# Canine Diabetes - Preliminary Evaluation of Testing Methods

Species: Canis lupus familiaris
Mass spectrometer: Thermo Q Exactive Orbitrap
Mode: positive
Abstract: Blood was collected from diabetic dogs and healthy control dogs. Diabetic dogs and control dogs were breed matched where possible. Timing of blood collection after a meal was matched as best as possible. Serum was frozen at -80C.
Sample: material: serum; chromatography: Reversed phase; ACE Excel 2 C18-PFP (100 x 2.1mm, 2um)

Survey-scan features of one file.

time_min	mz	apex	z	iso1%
12.89	92.5031	1.7e5	-	-
12.90	294.2631	2.1e5	1	20
12.90	277.2365	1.9e5	-	-
12.90	110.9898	1.8e5	-	-
12.91	502.2918	7.6e5	1	26
12.91	89.5066	1.3e6	-	-
12.92	110.9905	1.8e5	-	-
12.92	526.2918	5.5e5	1	32
12.92	89.0081	4.6e5	-	-
12.94	111.0508	1.8e5	-	-
12.94	92.5031	1.7e5	-	-
12.95	281.2467	6.7e5	1	22
12.95	219.1375	6.0e5	2	25
12.95	317.2677	5.0e5	1	23
12.95	84.0637	4.3e5	-	-
12.95	546.2818	3.3e5	1	29
12.95	339.2497	2.9e5	1	18
12.95	229.1213	2.0e5	2	26
12.95	228.1237	5.5e5	2	24
12.95	255.1924	2.9e5	1	12
12.95	185.1532	2.6e5	1	15
12.95	484.3845	1.9e5	-	-
12.95	233.2104	2.5e5	1	14
12.97	288.6326	1.1e6	2	30
12.97	70.0125	2.1e5	-	-
12.97	279.6462	1.2e6	2	28
12.97	542.3206	1.0e6	1	27
12.97	289.6302	4.3e5	2	29
12.97	287.6325	4.0e5	2	31
12.98	566.3204	5.6e5	1	35
12.98	84.0637	5.1e5	-	-
12.98	804.5494	1.9e5	1	53
12.99	291.6461	7.5e5	2	33
12.99	300.6326	6.0e5	2	32
12.99	89.0081	4.4e5	-	-
12.99	301.6303	2.5e5	2	42
12.99	299.6326	2.5e5	2	37
12.99	233.1894	3.5e5	1	19
13.00	440.3574	2.9e5	-	-
13.00	303.6461	2.7e5	2	36
13.00	312.6324	2.3e5	2	37
13.00	590.3205	1.8e5	1	33
13.00	89.5066	1.2e6	-	-
13.00	111.0510	1.8e5	-	-
13.01	89.0081	4.5e5	-	-
13.01	250.1179	4.3e5	1	13
13.03	89.5066	1.3e6	-	-
13.03	506.3792	1.7e5	-	-
13.04	258.6228	3.3e5	2	28
13.04	267.6092	2.9e5	2	29
13.04	259.1896	2.5e5	1	15
13.04	482.3232	1.1e6	1	28
13.04	282.6227	2.2e5	2	35
13.04	270.6226	2.2e5	2	31
13.04	279.6092	2.4e5	2	31
13.05	92.5031	1.8e5	-	-
13.05	89.0081	5.1e5	-	-
13.05	396.3310	3.9e5	1	23
13.05	197.1895	2.0e5	-	-
13.06	111.0505	1.9e5	-	-
13.06	99.0138	1.8e5	-	-
13.07	494.3230	2.4e5	-	-
13.07	91.0084	2.3e5	-	-
13.07	89.0081	4.6e5	-	-
13.08	209.1531	8.9e5	1	13
13.08	91.0083	1.9e5	-	-
13.10	303.6461	6.9e5	2	31
13.10	590.3204	4.0e5	1	31
13.10	313.6302	2.8e5	2	35
13.10	357.2601	2.2e5	1	24
13.10	312.6325	6.6e5	2	31
13.10	311.6324	3.0e5	2	40
13.11	301.6303	6.2e5	2	33
13.11	335.2781	2.3e5	1	21
13.11	566.3205	7.0e5	1	32
13.11	299.6326	6.1e5	2	35
13.11	352.3053	4.4e5	1	26
13.11	104.1068	7.1e5	-	-
13.11	120.0254	4.9e5	-	-
13.11	299.1340	2.9e5	-	-
13.11	560.2984	2.5e5	2	58
13.11	551.3130	2.0e5	2	64
13.11	572.2992	1.7e5	2	49
13.12	84.0637	8.7e5	-	-
13.12	290.6297	2.7e5	2	34
13.12	548.2990	3.0e5	2	61
13.12	121.0231	2.0e5	-	-
13.13	287.1342	6.0e5	-	-
13.13	528.3078	3.1e5	1	35
13.13	539.3118	2.0e5	-	-
13.13	197.1532	2.1e5	1	16
13.13	239.1272	7.3e5	1	15
13.13	74.0601	4.4e5	-	-
13.13	280.6495	2.1e5	-	-
13.14	89.5065	9.5e5	-	-
13.14	543.3240	5.7e5	-	-
13.14	295.1896	2.6e5	1	25
13.14	125.5294	1.8e5	-	-
13.15	308.2787	4.1e5	1	21
13.15	291.2522	2.5e5	-	-
13.15	263.1998	4.3e5	1	21
13.15	313.2342	2.8e5	1	22
13.15	92.5031	1.9e5	-	-
13.16	82.0221	1.8e5	-	-
13.16	193.5035	1.8e5	-	-
13.16	89.5066	1.3e6	-	-
13.16	92.5032	1.8e5	-	-
13.17	223.9877	3.9e5	-	-
13.17	228.2680	5.3e5	1	18
13.17	70.0125	1.7e5	-	-
13.18	140.0679	1.1e6	-	-
13.18	111.0506	1.9e5	-	-
13.18	297.2417	2.1e5	1	22
13.19	440.3573	1.7e5	1	36
13.20	304.6540	2.4e5	2	36
13.21	571.3577	5.0e5	1	22
13.21	91.0084	2.4e5	-	-
13.21	313.6403	2.4e5	2	34
13.22	199.1689	3.8e5	1	11
13.22	167.9982	1.8e5	-	-
13.24	396.3309	2.1e5	1	30
13.24	108.0228	1.7e5	-	-
13.25	454.2918	4.7e5	1	23
13.25	89.0081	5.5e5	-	-
13.26	89.5066	1.3e6	-	-
13.26	528.3076	5.5e5	1	30
13.26	508.3389	2.0e5	1	36
13.26	255.2312	5.7e5	1	17
13.26	273.2414	1.8e5	1	16
13.28	92.5032	1.9e5	-	-
13.28	89.0081	5.2e5	-	-
13.29	111.0507	1.9e5	-	-
13.30	352.3059	2.5e5	1	22
13.31	89.5066	1.2e6	-	-
13.31	89.0081	5.0e5	-	-
13.31	302.3045	7.3e5	1	21
13.32	546.3544	4.0e5	-	-
13.32	89.5066	1.2e6	-	-
13.33	312.6403	3.2e5	2	43
13.33	592.3361	6.6e5	1	33
13.33	104.1068	2.4e5	-	-
13.34	313.6402	9.4e5	2	35
13.34	304.6539	6.8e5	2	33
13.34	314.6380	3.6e5	2	41
13.34	804.5491	2.7e5	1	54
13.34	312.1421	1.9e5	-	-
13.35	313.2341	1.9e5	1	24
13.35	267.1710	2.6e5	1	12
13.35	308.2786	2.6e5	1	18
13.36	288.1594	6.2e5	2	38
13.36	296.1458	4.2e5	2	31
13.36	92.5031	1.9e5	-	-
13.37	518.3205	9.3e5	1	28
13.37	298.1434	3.5e5	2	40
13.37	267.6456	2.0e5	2	28
13.37	297.1458	9.2e5	2	31
13.37	317.6589	3.2e5	2	35
13.37	295.6473	1.9e5	-	-
13.38	258.2784	1.7e5	1	18
13.39	167.0699	1.1e6	1	10
13.39	89.0081	5.4e5	-	-
13.39	92.5031	1.9e5	-	-
13.40	89.5066	1.3e6	-	-
13.40	116.5240	3.0e5	-	-
13.41	410.7608	2.4e5	-	-
13.41	89.5066	1.3e6	-	-
13.42	124.0867	1.1e6	-	-
13.42	91.0083	2.2e5	-	-
13.42	110.9888	2.2e5	-	-
13.42	92.5031	2.1e5	-	-
13.43	296.6353	2.4e5	-	-
13.43	396.3309	1.8e5	1	22
13.45	301.2154	7.9e5	1	23
13.46	301.6404	3.3e5	2	31
13.46	292.6539	1.9e5	2	37
13.46	568.3363	1.9e5	1	39
13.47	547.3576	6.6e5	1	22
13.47	92.5031	1.7e5	-	-
13.48	89.5066	1.2e6	-	-
13.48	91.0084	2.4e5	-	-
13.49	89.0081	5.0e5	-	-
13.49	335.2781	4.4e5	1	22
13.50	352.3052	8.7e5	1	23
13.50	214.2524	8.0e5	1	15
13.50	195.9930	5.8e5	-	-
13.50	89.0081	5.5e5	-	-
13.50	357.2602	4.8e5	1	20
13.50	419.7474	2.0e5	-	-
13.51	110.9886	2.0e5	-	-
13.51	89.0081	4.5e5	-	-
13.53	279.1585	4.7e5	-	-
13.53	167.0335	2.6e5	-	-
13.53	299.1431	1.7e5	2	45
13.54	298.1436	8.6e5	2	36
13.54	104.1068	7.0e5	1	6
13.54	267.6459	6.8e5	-	-
13.54	149.0231	3.0e5	-	-
13.54	308.6726	1.7e5	-	-
13.54	313.2341	4.4e5	-	-
13.54	319.6563	2.0e5	2	26
